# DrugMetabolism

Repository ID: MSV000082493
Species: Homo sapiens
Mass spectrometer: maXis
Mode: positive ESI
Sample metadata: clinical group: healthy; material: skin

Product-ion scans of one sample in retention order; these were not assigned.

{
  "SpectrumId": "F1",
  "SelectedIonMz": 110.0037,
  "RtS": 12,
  "masses": [100.020,110.004,86.988,104.999,82.008,96.983,98.008,83.007,105.997,96.004,101.026,97.983,104.021],
  "heights": [999,999,854,793,705,305,121,116,105,66,64,48,44]
}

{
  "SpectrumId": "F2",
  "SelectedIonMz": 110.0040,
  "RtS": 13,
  "masses": [86.987,100.019,104.998,82.008,110.002,96.982,105.998,83.012,97.986,81.031,82.987,83.052,93.036,87.987,88.985],
  "heights": [999,746,708,634,569,124,89,70,70,57,53,42,42,38,36]
}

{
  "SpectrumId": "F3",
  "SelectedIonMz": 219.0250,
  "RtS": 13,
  "masses": [219.025,104.103,200.041,177.004,191.038,215.019,161.998,90.972,116.983,204.993,161.028,203.944,200.968,125.013,185.023,195.046,202.051,163.002,152.993,197.012,178.812,147.031,178.026,209.040,124.943,139.038,146.994,167.061],
  "heights": [999,618,311,143,117,74,60,59,58,57,50,43,42,41,39,39,39,38,37,37,34,33,33,32,31,31,30,30]
}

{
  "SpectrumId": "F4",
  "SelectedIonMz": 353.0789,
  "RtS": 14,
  "masses": [203.052,173.038,219.023,272.085,175.054,204.053,174.072,216.014,353.078,274.076,245.046,162.960,231.038,233.010,241.009,215.042,220.033,281.068,204.874,174.942,253.023,284.945,281.182,190.027,191.041,263.058,192.043,206.038],
  "heights": [999,571,254,165,138,120,110,101,88,82,79,69,69,69,69,67,65,64,62,60,60,60,58,56,56,56,54,54]
}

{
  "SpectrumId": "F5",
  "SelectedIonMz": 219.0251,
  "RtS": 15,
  "masses": [219.026,104.102,200.042,209.050,201.124,201.100,191.039,173.026,191.025,200.119,159.010,171.071,135.026,203.093,200.092,91.032,118.082,143.012,154.014,147.003,185.039,101.103,104.007,161.025,155.079,180.001,162.036,176.040],
  "heights": [999,863,221,130,121,100,94,89,79,79,77,77,74,74,72,68,68,68,68,66,66,64,64,64,62,62,60,60]
}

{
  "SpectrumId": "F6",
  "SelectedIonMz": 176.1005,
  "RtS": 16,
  "masses": [159.073,176.099,113.066,116.061,130.082,104.066,115.083,160.076,138.020,156.037,112.072,155.028,165.036,133.098,158.085,157.031,172.953,130.996,103.026,149.005,147.029,160.093,164.035,117.016,152.041,164.946,100.988,101.018],
  "heights": [999,329,90,90,72,66,64,58,52,43,41,40,35,31,31,29,29,28,26,26,25,25,25,25,25,25,23,21]
}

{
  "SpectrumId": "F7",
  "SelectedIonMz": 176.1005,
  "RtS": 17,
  "masses": [159.073,176.099,113.065,164.032,118.044,160.148,114.049,130.081,112.070,98.056,140.067,137.028,160.092,159.014,150.075,84.954,99.040,84.075,116.068,133.093,147.032,131.080,165.004,129.114,141.087,115.097,159.204],
  "heights": [999,571,144,124,104,91,87,87,86,62,60,58,58,55,53,49,49,47,47,44,44,38,38,36,33,31,29]
}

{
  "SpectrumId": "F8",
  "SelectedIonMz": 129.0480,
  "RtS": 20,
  "masses": [129.048,84.038,91.017,111.042,84.074,87.039,110.002],
  "heights": [999,215,46,45,39,31,22]
}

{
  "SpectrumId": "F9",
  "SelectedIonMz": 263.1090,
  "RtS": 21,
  "masses": [263.109,129.048,134.042,130.045,88.034,174.985,197.051,227.093,128.100,180.068,199.106,247.985,248.967,142.057,155.068,246.085,259.979,203.083,95.081,228.149,192.048,216.088,244.075,155.101,143.061,175.045,98.091,144.065],
  "heights": [999,130,82,46,44,36,32,31,30,30,30,30,30,29,29,29,27,26,25,25,24,24,24,22,21,21,20,20]
}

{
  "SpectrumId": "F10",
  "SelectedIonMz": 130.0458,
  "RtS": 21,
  "masses": [130.046,84.038,86.090,112.083,83.041,102.052,116.982,99.959,101.013],
  "heights": [999,362,18,18,11,10,9,8,8]
}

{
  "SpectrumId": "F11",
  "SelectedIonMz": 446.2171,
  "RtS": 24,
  "masses": [132.097,86.089,149.057,133.102,337.100,353.107,348.017,182.103,364.837,346.015,87.093,294.047,338.121,338.100,132.072,312.094,329.085,366.127,231.040,245.013,283.057,187.087,257.104,269.156,325.106,313.022,389.098],
  "heights": [999,182,150,100,42,41,39,36,36,33,30,30,30,29,28,28,27,26,24,24,23,22,22,21,21,20,20]
}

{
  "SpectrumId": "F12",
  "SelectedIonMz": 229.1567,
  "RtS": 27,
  "masses": [229.153,184.059,149.059,85.024,105.028,150.057,170.005,220.992,153.030,122.058,141.956,197.041,113.062,132.044,215.025,208.977,200.980,187.952],
  "heights": [999,224,210,72,67,62,60,58,55,53,53,51,48,46,46,44,42,37]
}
